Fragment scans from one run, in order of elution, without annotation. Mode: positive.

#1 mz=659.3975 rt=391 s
strong (>30%): 659.402
medium (5-30%): 103.072 133.086 147.100 177.108

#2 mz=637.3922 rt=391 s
strong (>30%): 637.391
medium (5-30%): 133.084 147.101 161.115 165.100 177.113 601.840
weak (<5%): 635.391

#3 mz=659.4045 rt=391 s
strong (>30%): 659.404
medium (5-30%): 133.084
weak (<5%): 103.035 147.101 656.894 657.351

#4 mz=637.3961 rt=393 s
strong (>30%): 637.396
medium (5-30%): 133.085 147.100 635.401
weak (<5%): 103.039 103.073 145.083 148.105 177.111 191.124 580.332 608.359 634.392

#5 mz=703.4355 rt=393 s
strong (>30%): 703.434
medium (5-30%): 133.085 191.133 594.344 700.950 701.427

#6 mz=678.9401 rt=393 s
strong (>30%): 103.040 133.085 147.103 165.099 177.111 199.095 249.173

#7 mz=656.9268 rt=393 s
strong (>30%): 133.083
medium (5-30%): 147.101

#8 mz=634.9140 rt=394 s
strong (>30%): 133.086 147.102 177.108 191.128 533.319

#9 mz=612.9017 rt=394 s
strong (>30%): 133.086 147.100 165.097 191.128 403.224

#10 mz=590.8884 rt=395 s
strong (>30%): 103.075 133.083 147.103 165.100 177.114 205.143 563.352

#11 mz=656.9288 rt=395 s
strong (>30%): 117.052 133.084 147.103 177.111 180.100 205.140

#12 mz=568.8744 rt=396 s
strong (>30%): 103.073 147.102 205.143

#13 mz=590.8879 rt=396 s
strong (>30%): 117.053 133.085 134.090 147.100 187.112 191.126 389.222

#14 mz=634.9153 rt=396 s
strong (>30%): 129.090 133.088 134.087 158.094 177.111 199.096 209.127 593.370

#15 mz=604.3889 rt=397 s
strong (>30%): 133.084 145.122 147.103 171.137 180.106 191.127 203.164 213.107 571.340 601.365 601.863

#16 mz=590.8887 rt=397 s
strong (>30%): 117.052 133.083 147.100 165.098 177.105 235.151 589.341

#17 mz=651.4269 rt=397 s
strong (>30%): 651.429
weak (<5%): 161.077 177.111 359.203 419.216 615.378

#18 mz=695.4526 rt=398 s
strong (>30%): 695.454
weak (<5%): 133.083

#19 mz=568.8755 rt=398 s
strong (>30%): 133.087 147.100 519.318

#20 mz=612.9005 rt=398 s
strong (>30%): 117.052 117.089 131.072 133.084 147.101 151.082 172.094 177.111 191.128 235.152 373.232 610.408 611.375

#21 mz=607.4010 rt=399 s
strong (>30%): 607.402
weak (<5%): 103.039 133.087 147.105 158.092

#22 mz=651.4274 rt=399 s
strong (>30%): 651.427
weak (<5%): 133.085 147.101

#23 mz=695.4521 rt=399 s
strong (>30%): 695.453
weak (<5%): 147.098

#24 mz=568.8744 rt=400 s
strong (>30%): 103.039 133.085 143.066 144.076 161.116 191.125 213.106 359.202 377.212 567.347

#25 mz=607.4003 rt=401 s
strong (>30%): 607.402
weak (<5%): 103.037 133.085 147.104 191.126 199.094

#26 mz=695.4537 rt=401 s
strong (>30%): 695.453
weak (<5%): 694.360 695.906

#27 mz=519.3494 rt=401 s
strong (>30%): 519.350
weak (<5%): 133.084

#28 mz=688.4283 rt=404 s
strong (>30%): 688.425
medium (5-30%): 133.085 147.102
weak (<5%): 103.073 158.092

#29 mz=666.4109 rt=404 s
strong (>30%): 666.412
medium (5-30%): 133.083 147.100 663.431 664.435
weak (<5%): 177.111

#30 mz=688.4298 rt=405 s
strong (>30%): 688.428
medium (5-30%): 133.083 147.100 158.093 177.109 249.166 685.406
weak (<5%): 103.075 159.138 171.139 686.403

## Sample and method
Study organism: Homo sapiens
MS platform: maXis
Health: no asthma
Material: child mattress dust
Data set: Mattress Dust
